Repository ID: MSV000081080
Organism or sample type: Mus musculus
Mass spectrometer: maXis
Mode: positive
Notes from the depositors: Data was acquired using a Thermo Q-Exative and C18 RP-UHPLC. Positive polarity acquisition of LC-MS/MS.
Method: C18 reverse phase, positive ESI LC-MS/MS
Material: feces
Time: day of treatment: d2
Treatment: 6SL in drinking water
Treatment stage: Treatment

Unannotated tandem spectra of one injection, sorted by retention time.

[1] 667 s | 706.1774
331.2218  26
371.2573  27
389.2734  21
438.3083  25
438.8083  25
447.3078  48
467.3261  56
496.3422  32
505.3497  28
525.3654  33
554.8965  25
563.3969  28
621.4484  25
674.7225  32
674.9645  25
686.8286  158
687.1642  99
687.4966  82
687.8391  52
702.5079  27
703.1652  33
706.1768  999

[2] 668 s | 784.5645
117.0992  20
402.2680  24
438.2994  18
439.3002  18
467.8234  26
468.3226  23
497.3361  22
511.3543  29
518.3569  18
518.8588  20
555.3831  19
621.4425  20
685.9999  18
735.5240  33
735.8613  139
736.1973  94
736.5362  40
736.8685  56
737.2080  28
737.5477  21
764.8787  25
784.5639  999

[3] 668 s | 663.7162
90.9815  98
158.9720  112
185.1202  82
221.0151  139
239.1527  85
351.7458  113
403.2591  106
419.2797  118
425.7797  83
448.2738  81
466.3236  136
467.8298  113
475.3000  94
489.8553  106
586.9147  88
621.3251  87
637.6246  85
660.7181  89
661.0428  91
663.7153  999

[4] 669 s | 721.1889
186.1335  8
344.7334  10
373.2531  10
380.2630  10
389.2655  7
402.2746  17
409.7842  8
431.2997  12
438.3008  10
447.3107  11
460.3193  13
467.3278  8
467.8322  7
489.3405  15
491.3366  10
496.3452  13
505.3505  8
518.3666  8
525.3740  7
665.4679  7
679.4902  10
721.1896  999

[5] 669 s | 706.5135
117.0982  14
233.1833  11
302.2206  13
313.2113  13
342.2352  11
350.2310  10
380.2620  13
409.2817  21
438.3059  30
447.3109  21
467.8380  14
496.3504  11
505.3520  17
554.3951  19
583.4182  15
621.4500  15
679.4898  18
686.8293  52
687.1674  36
687.4982  13
687.8348  15
706.5119  999

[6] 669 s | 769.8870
395.2741  30
417.2831  37
446.2996  25
447.3216  50
453.3176  33
467.3245  44
475.8278  30
496.3454  35
504.3454  26
533.8558  29
706.5035  25
720.8571  85
721.1892  234
721.5230  219
721.8617  147
722.1880  63
722.2527  27
722.5229  31
726.4825  29
737.5326  25
750.1963  27
769.8886  999

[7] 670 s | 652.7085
177.1210  90
180.1153  84
186.1304  82
322.1970  80
331.2087  81
402.9420  82
411.9345  93
421.9609  96
453.3281  92
456.3164  76
461.3100  76
464.6507  81
475.3303  98
483.3400  77
490.3393  114
547.3765  95
606.4058  98
635.9589  75
642.7903  79
649.4614  126
649.9494  92
652.7087  999

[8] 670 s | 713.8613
313.2038  381
351.2389  502
389.2684  434
402.2737  486
409.2832  706
409.7887  537
431.2989  656
431.7978  436
438.3083  509
447.3112  499
460.3199  603
460.8248  448
467.3246  765
489.3357  482
496.3533  450
518.8627  390
525.3744  442
549.3750  462
605.9244  391
711.2476  999
711.5010  717
711.7577  402

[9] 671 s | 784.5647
388.2538  20
438.3073  28
439.2956  19
439.7976  25
467.3244  20
467.8302  25
468.3222  23
489.3412  19
497.8402  19
526.8507  20
555.8893  19
706.1771  28
706.5140  20
707.1654  21
721.1992  25
735.5276  35
735.8661  57
736.1986  44
736.5238  22
737.5345  22
739.5104  21
784.5637  999

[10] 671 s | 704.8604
117.0951  423
186.1314  406
371.2581  421
380.2619  518
389.2648  865
409.2852  999
438.3040  585
447.3139  605
467.3289  598
467.8318  342
496.3529  595
496.8506  387
505.3549  573
525.3724  378
525.8749  350
554.4034  417
563.3969  324
621.4435  514
679.4877  619
701.5043  482
701.8385  383
702.1793  333

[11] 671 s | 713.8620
99.0839  431
117.0967  511
197.1235  446
317.2104  463
373.2550  530
389.2658  637
402.2772  626
409.7855  541
429.2972  496
438.3093  624
460.3200  356
489.3405  999
491.3419  362
496.3492  410
505.3560  519
525.3755  373
547.3885  467
679.4877  356
711.0009  390
711.2563  607
711.5024  526
711.7437  541

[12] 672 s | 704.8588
117.0960  457
313.2074  444
331.2209  430
351.2358  367
371.2549  460
380.2612  607
389.2662  999
409.2834  750
409.7838  365
438.3062  983
447.3121  915
467.3270  780
467.8266  541
496.3515  712
496.8506  541
505.3582  701
525.3714  844
554.3903  416
563.3980  602
583.4168  395
621.4427  979
679.4889  808

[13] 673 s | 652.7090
108.0861  78
117.0929  69
177.1235  83
315.2114  71
353.7208  66
382.2520  76
401.2715  65
403.2930  65
410.2736  129
431.3227  100
460.8079  72
465.2997  65
469.8156  70
552.8950  67
567.3483  79
577.3931  70
594.8054  66
603.4180  68
614.4222  74
616.3840  79
643.1982  66
652.7129  999

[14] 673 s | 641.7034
163.0152  85
203.0963  93
327.2409  87
351.2386  144
351.7193  96
357.7513  98
364.8211  93
388.2767  97
403.2691  124
407.9535  97
424.2915  114
431.3145  86
446.3057  87
454.6559  92
511.4318  87
512.8442  92
523.3784  92
540.3903  123
548.8822  87
630.1114  95
638.7088  122
641.7032  999

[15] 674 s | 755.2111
186.1315  26
215.1531  28
389.2679  24
395.2660  36
424.2905  43
453.3137  24
482.3343  27
540.8779  24
554.8929  28
679.4872  24
689.2384  27
705.8220  26
706.1756  198
706.5093  185
706.8455  298
707.1805  146
707.5132  70
707.8500  33
708.1767  25
736.2128  24
737.5278  32
755.2104  999

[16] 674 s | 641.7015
89.0669  107
90.9908  94
175.9982  102
342.2249  105
373.2578  156
373.7450  144
388.7664  94
417.2677  94
424.7748  99
438.3076  144
438.7988  108
449.2925  111
482.3374  99
489.8432  91
525.3753  156
556.3759  99
563.8684  95
607.2819  94
615.7621  118
635.7880  99
639.5279  97
641.7052  999

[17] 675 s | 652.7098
235.1725  106
248.0228  91
306.9970  102
345.1142  91
359.2302  98
361.2227  135
380.2563  152
382.2441  95
398.2784  103
409.3117  99
409.7784  105
469.3072  138
475.3169  99
496.3456  168
527.3589  96
556.3547  175
576.3950  92
622.4498  152
622.5192  91
649.1227  101
650.0327  110
652.7128  999

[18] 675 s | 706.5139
175.1408  7
186.1326  7
233.1840  9
313.2115  7
351.2383  11
380.2607  17
389.2676  16
409.2830  15
409.7854  7
438.3070  15
438.8079  7
447.3120  14
467.3297  18
496.3509  11
505.3565  11
525.3751  16
563.4008  11
621.4461  8
622.4469  7
679.4918  10
680.4915  10
706.5145  999

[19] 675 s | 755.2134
87.0481  18
186.1341  16
221.0101  15
366.2421  31
380.2596  20
389.2691  18
447.3084  19
453.3124  24
477.3161  16
482.3348  19
505.3557  17
511.3613  16
525.3744  15
621.4372  19
706.1767  87
706.5100  167
706.8468  185
707.1795  79
707.5153  47
707.8502  18
737.5293  22
755.2135  999

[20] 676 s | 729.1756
290.7157  25
417.2901  23
486.0043  24
596.7275  24
686.8306  23
689.0072  29
705.8212  49
706.1762  647
706.2999  38
706.5123  999
706.8451  450
707.1757  264
707.2977  30
707.5174  130
707.8499  84
711.2493  26
712.1864  29
715.4495  23
720.8836  24
725.8555  32
726.2021  53
726.8492  26

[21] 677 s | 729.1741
100.0903  39
631.0454  35
677.7276  36
677.9657  34
686.8436  40
687.1661  56
700.2380  38
705.4988  42
706.1776  910
706.2791  45
706.3962  37
706.5118  999
706.7405  38
706.8478  709
707.1785  335
707.5132  187
707.8455  69
725.5198  65
725.8566  132
726.1967  46
726.5104  48
726.8617  54

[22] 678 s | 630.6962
81.0316  124
158.9756  167
226.9631  142
329.2491  145
343.2379  171
363.2193  102
373.2450  102
425.7796  103
432.2938  109
437.3013  105
443.5008  119
446.3028  135
459.9745  111
468.3070  105
482.8450  108
489.3483  114
496.3401  103
570.3874  103
573.6926  112
618.0538  109
624.0881  106
630.7015  999

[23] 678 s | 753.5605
117.0934  65
361.2360  58
389.2661  58
402.2793  107
409.2812  85
424.2871  92
438.8026  67
453.3119  72
467.3340  73
467.8367  69
505.3608  75
511.3581  94
511.8593  60
518.3604  57
540.3780  68
593.4076  83
706.1796  890
706.5131  999
706.8474  499
707.1797  273
707.5124  60
750.2003  58

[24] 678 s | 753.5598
117.0969  77
395.2631  104
409.2839  80
419.2762  109
424.2874  111
438.3069  92
438.8057  83
447.3066  91
453.3100  100
467.3259  85
482.3279  125
525.3770  76
540.3748  180
540.8730  87
706.1782  805
706.5128  999
706.8442  678
707.1796  379
707.5074  242
737.5330  120
750.5381  114
751.5352  97

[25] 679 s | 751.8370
172.1165  61
197.1266  58
303.1940  62
389.2697  80
395.2639  112
409.2833  111
424.2887  62
438.3038  89
447.3091  66
453.3127  125
496.3535  77
511.3514  72
540.3786  70
554.3915  74
706.1768  630
706.5102  999
706.8477  595
707.1752  333
707.5153  130
707.8474  74
709.5057  63
749.5341  59

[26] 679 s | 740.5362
117.0916  34
186.1319  34
291.2246  31
313.2112  38
402.7641  32
433.2943  52
438.8197  57
460.3104  42
467.3371  37
489.3449  35
505.3818  36
518.3586  38
547.9082  59
548.3914  30
564.4127  31
641.9484  41
720.8542  70
721.1866  48
721.5174  50
726.1874  35
736.7515  36
740.5364  999

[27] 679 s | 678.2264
108.0923  90
158.9718  125
314.1968  103
343.2377  93
396.2536  95
397.2655  92
427.1641  96
429.2889  106
429.8088  93
438.3138  90
466.3146  90
505.0271  97
505.8138  95
525.0761  92
527.3586  134
533.8623  90
547.8859  101
570.3896  141
591.4066  101
675.4778  142
676.4988  97
678.2271  999

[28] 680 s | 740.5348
117.0963  22
273.1887  20
373.2528  20
375.2570  25
380.2536  20
409.2875  20
431.2964  26
447.3222  25
460.3206  33
489.3377  23
489.8402  23
525.3766  22
547.3854  29
549.3911  20
621.4468  40
634.9556  20
665.4715  24
721.1815  34
721.5214  40
737.5209  36
738.8482  23
740.5362  999

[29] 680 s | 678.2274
163.0049  77
235.0352  73
328.9436  104
357.2340  72
377.2331  84
430.7857  75
439.3213  82
461.3049  107
467.3293  104
473.1735  95
475.8324  72
483.8362  117
505.3557  74
519.8500  75
577.4025  123
585.1955  86
641.4593  93
643.9389  75
664.9542  84
670.2638  75
675.2227  72
678.2297  999

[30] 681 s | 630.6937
90.9794  216
157.1123  169
158.9717  176
312.9397  150
319.1918  162
359.2282  162
391.9515  155
403.7650  157
432.2807  155
438.8109  159
446.3053  176
449.9708  173
465.3144  152
467.3370  150
496.3392  305
509.8766  152
541.3607  267
547.3829  265
569.3998  166
576.0509  157
629.0931  180
630.6937  999

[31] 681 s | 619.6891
177.1260  114
209.8027  102
252.1662  105
315.0816  99
344.2170  102
352.2262  118
365.6566  99
416.9858  102
428.7951  99
438.2931  102
439.8079  113
460.3063  150
478.0040  148
487.0832  104
487.9203  110
489.8434  101
526.3838  110
540.0238  193
554.8954  135
558.0418  195
612.8496  104
619.6889  999

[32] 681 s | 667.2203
90.9799  128
158.9700  116
177.1180  122
344.9034  79
347.2111  107
361.2979  80
424.2846  107
426.5175  90
439.7943  83
482.3246  98
496.3495  87
526.3701  86
548.3787  118
577.4020  90
577.9210  97
584.4059  87
598.4238  100
621.4427  115
663.9877  77
664.4793  101
667.2162  999

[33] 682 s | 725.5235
142.9587  48
158.9718  40
351.2455  42
380.7724  47
389.2642  45
437.3159  48
438.3051  86
447.3154  94
467.3266  47
496.3482  42
525.3694  41
689.7350  100
706.1746  291
706.5105  389
706.8450  163
707.1824  129
721.5376  50
721.8572  140
722.1892  60
722.5237  64
722.8561  52
725.5226  999

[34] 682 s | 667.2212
89.0631  79
90.9795  77
144.0853  88
158.9707  148
315.1886  84
359.2379  81
380.7569  85
401.9366  78
482.3509  83
482.8439  83
497.8241  100
534.3594  85
589.4099  83
592.1221  78
605.8472  83
606.4199  91
607.4778  88
630.9598  89
642.9841  103
656.4331  96
664.4932  78
667.2220  999

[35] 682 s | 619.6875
171.0202  146
174.0755  202
211.1035  146
255.1743  164
297.0815  155
306.8959  177
311.9673  148
331.2337  146
343.2304  186
358.2477  157
371.2306  172
393.9910  215
403.7601  179
409.2915  164
413.9863  172
430.3033  246
457.9935  164
467.3127  152
497.3631  170
519.8503  155
540.0234  309
619.6902  999

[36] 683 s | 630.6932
151.0911  106
158.9668  122
204.0918  92
216.1505  81
247.0625  91
338.2096  96
344.7301  103
349.2145  104
366.7401  110
393.7725  100
438.2367  102
438.3037  139
460.3194  88
483.8190  82
496.3484  95
526.0512  91
526.3750  85
542.3669  82
547.3909  143
575.3835  165
628.7825  203
630.6953  999

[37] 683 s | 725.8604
186.1333  28
215.1524  28
331.2194  30
351.2401  27
389.2637  37
409.2890  54
410.2815  28
438.3052  65
438.8209  27
467.3254  37
496.3563  51
554.3990  29
621.4553  43
678.2356  31
705.7997  27
706.1765  181
706.5149  214
706.8524  102
707.1788  47
711.2355  27
722.2278  36
725.8606  999

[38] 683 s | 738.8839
117.0954  556
344.2299  710
380.2626  659
381.2637  576
409.2830  979
431.2995  999
433.2955  562
438.3057  670
438.8091  616
447.3101  534
460.3203  554
467.3259  741
489.3466  522
518.3604  601
525.3694  522
549.3787  554
723.5245  616
735.5408  627
736.5226  517
736.7643  749
737.0140  621
737.2705  928

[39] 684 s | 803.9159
115.0771  54
177.1185  61
400.2494  44
409.2869  38
438.2989  61
482.2560  45
497.3301  45
505.3554  55
526.8597  100
706.1622  41
706.8500  65
740.1940  43
740.5202  50
750.5616  69
754.8824  96
755.2082  213
755.5461  211
755.8814  89
756.5445  63
764.4042  39
784.2467  45
803.9128  999

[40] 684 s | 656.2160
144.0856  112
159.1401  92
197.1236  135
351.3286  89
359.2350  89
368.2510  95
416.7667  90
447.3066  153
453.3046  117
463.3145  124
474.8282  90
483.3305  113
502.3556  105
526.3671  181
533.3745  105
577.4084  169
598.9104  101
634.0310  122
634.6969  111
635.7943  106
652.9567  93
656.2111  999

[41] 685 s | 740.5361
117.0954  18
175.1393  12
373.2549  17
375.2555  13
380.2638  15
409.2840  16
409.7877  19
433.2917  16
438.3065  12
447.3138  14
460.3243  29
489.3389  34
491.3379  18
518.3621  27
525.8779  14
547.8926  13
665.4714  15
679.4876  24
723.5173  13
737.0173  15
737.5375  12
740.5370  999

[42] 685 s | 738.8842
117.0967  719
351.2404  552
375.2532  500
389.2634  621
402.2791  488
409.2795  571
431.2957  481
438.3041  999
447.3089  662
460.3147  545
460.8182  596
467.3271  738
489.3414  722
489.8374  690
496.3488  571
547.3772  697
621.4438  724
679.4865  536
723.5139  566
736.5168  768
736.7654  516
737.0205  575

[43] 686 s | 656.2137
87.0503  99
133.0925  129
245.0139  85
380.2468  86
384.8645  90
401.2675  83
410.7892  81
411.2648  83
432.7897  83
446.3083  133
463.3121  114
495.3540  83
526.1302  83
526.9364  84
549.3900  101
562.3926  260
620.4292  131
634.2401  82
648.4018  82
652.8286  84
653.1943  84
656.2149  999

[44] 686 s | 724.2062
186.1297  555
233.1878  634
273.1976  555
351.2394  693
380.2604  696
389.2638  882
409.2830  839
438.3048  846
438.8113  757
447.3090  656
467.8250  748
496.8451  502
505.3516  999
525.3749  962
525.8699  662
563.3990  487
621.4427  567
679.4890  925
720.8524  493
721.1910  919
721.5156  830
721.8541  502

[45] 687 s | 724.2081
117.0941  275
175.1390  260
380.2627  625
389.2691  539
409.2800  599
409.7829  339
438.3050  999
447.3091  403
467.3276  786
467.8315  420
496.3503  388
496.8470  302
505.3578  387
525.3733  726
554.3936  563
554.9007  254
563.3982  410
583.4131  310
679.4858  464
680.4949  365
721.1860  625
721.8539  291

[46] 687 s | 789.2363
99.0819  42
157.1286  32
186.1372  30
191.1371  38
287.1574  38
402.2841  44
417.7786  34
446.2979  35
467.3332  31
496.3569  42
525.3692  53
569.3822  29
590.3974  45
725.5233  62
725.8668  49
740.2024  129
740.5346  227
740.8788  113
741.2133  140
741.5356  43
769.5681  28
789.2397  999

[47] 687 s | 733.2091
117.0958  549
150.1003  566
317.2102  513
351.7397  526
373.2490  780
402.2783  522
431.2998  715
431.8012  910
433.2937  463
438.3047  778
447.3128  592
460.3230  585
467.3309  635
489.3357  999
491.3339  463
505.3545  480
517.8525  539
525.3797  758
554.3899  476
583.4259  632
706.8486  639
731.1789  559

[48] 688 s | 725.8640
117.0965  10
175.1403  10
342.2299  13
371.2559  9
380.2623  9
389.2680  16
409.2842  22
409.7844  11
438.3050  22
438.8079  13
447.3151  23
467.3305  22
496.3477  19
496.8536  15
505.3546  13
525.3743  24
554.3916  18
583.4130  10
621.4467  10
679.4883  20
706.1653  9
725.8635  999

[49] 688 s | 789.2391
99.0868  29
380.2708  47
445.2921  31
446.3024  31
460.8365  35
461.3199  38
467.3309  50
475.3237  58
562.9021  29
621.4390  36
725.5316  50
726.2108  51
740.2064  125
740.5369  207
740.8729  136
741.2093  65
741.2559  46
741.5375  66
741.8733  29
787.2415  29
787.5372  28
789.2383  999

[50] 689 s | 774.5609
205.1479  80
438.3181  69
467.3306  83
540.3729  90
540.8786  71
706.5121  72
725.2751  88
725.5270  372
725.5931  72
725.8629  447
726.1947  618
726.5374  283
726.6570  68
726.8633  176
727.0301  87
727.1907  69
754.8842  83
755.5477  67
755.8069  66
758.5037  69
768.5741  78
774.5644  999

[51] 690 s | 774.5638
328.2107  43
380.2667  43
389.2653  38
395.7722  43
447.3181  56
453.3217  40
488.3452  40
569.3989  45
679.4937  38
685.4954  36
692.4721  38
706.5185  47
714.7617  37
725.5290  273
725.8647  276
726.1981  287
726.3690  45
726.5327  139
726.8668  92
727.2095  41
755.2145  46
774.5660  999

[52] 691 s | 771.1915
336.2366  45
366.2408  65
419.2791  45
467.3266  55
525.8652  49
554.4090  50
679.4797  49
724.9939  50
725.5305  638
725.6079  75
725.8640  999
726.0828  69
726.1991  505
726.4125  47
726.5272  322
726.8793  111
727.1191  48
727.2208  66
727.5287  48
740.8685  58
755.3267  46
769.5536  45

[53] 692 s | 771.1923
186.1363  74
273.2023  74
351.2472  60
361.2374  99
409.7849  94
429.2950  64
438.2989  84
447.3166  79
460.3226  58
482.3343  119
511.8781  82
641.9744  59
679.4781  57
703.5198  63
725.5312  862
725.8665  999
726.2024  660
726.5331  383
726.8672  160
727.2076  130
740.8442  58
769.5590  60

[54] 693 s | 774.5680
313.2143  26
395.2811  30
409.2792  23
424.2890  24
438.3154  30
447.3200  29
453.8183  31
454.3304  23
511.3529  35
563.4124  25
569.4083  24
627.4393  22
651.4515  22
679.4979  28
725.5374  159
725.8660  238
726.1983  317
726.5298  75
726.8704  68
769.5312  22
771.5510  33
774.5700  999

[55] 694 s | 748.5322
593.6681  35
702.8726  43
703.7477  41
706.1801  36
706.5071  35
714.5089  43
715.2649  36
725.4432  35
725.5335  621
725.8672  999
726.2026  539
726.5344  323
726.7231  50
726.8699  188
727.2037  95
733.2033  35
744.8785  62
744.9310  51
745.2141  71
745.5498  97
746.1985  42
746.8585  40

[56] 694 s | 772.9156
115.0809  70
157.1066  69
351.2498  86
361.2397  97
409.2911  72
424.2915  76
424.7924  68
431.3001  65
453.3217  66
467.3332  70
496.3460  71
554.8930  59
598.4294  98
679.4983  60
725.5343  999
725.8671  970
726.2044  779
726.5378  410
726.8661  150
727.2063  64
769.9021  64
772.9145  63

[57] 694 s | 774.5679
186.1340  19
288.2108  17
313.2131  23
337.2200  17
351.2524  20
409.2838  18
429.3029  18
447.3138  33
453.3156  20
496.3457  23
496.8563  22
511.3704  19
511.8652  17
563.4065  29
653.1461  18
725.5303  96
725.8690  171
726.2032  170
726.5378  89
726.8734  43
766.9531  20
774.5679  999

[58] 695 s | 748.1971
436.9611  36
542.3272  40
703.0208  40
706.1946  57
714.7540  71
719.4491  38
725.5308  819
725.7306  39
725.8689  999
725.9481  44
726.2029  523
726.4527  55
726.5330  272
726.8643  207
727.2032  76
727.8814  57
744.5428  59
744.8606  71
745.2109  52
745.5511  101
745.8781  103
746.2400  57

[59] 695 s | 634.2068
117.0994  133
158.1576  139
158.9722  313
299.1892  142
323.2041  139
352.2195  125
388.2734  127
397.9340  156
431.3112  136
438.3146  129
453.3353  136
465.1573  127
475.3225  237
482.3218  172
496.3588  214
527.3488  136
531.6534  131
548.4003  127
575.4047  200
606.4235  129
631.4991  162
634.2056  999

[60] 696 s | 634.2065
83.0112  117
158.9733  152
163.0029  138
165.1077  102
215.1547  158
281.2352  105
344.2287  182
412.0560  117
438.2256  100
438.8123  111
439.8081  158
449.9891  120
466.3329  128
467.3380  112
482.8283  108
518.8598  102
548.3810  161
577.4073  116
583.9003  108
619.7816  122
631.4777  143
634.2079  999
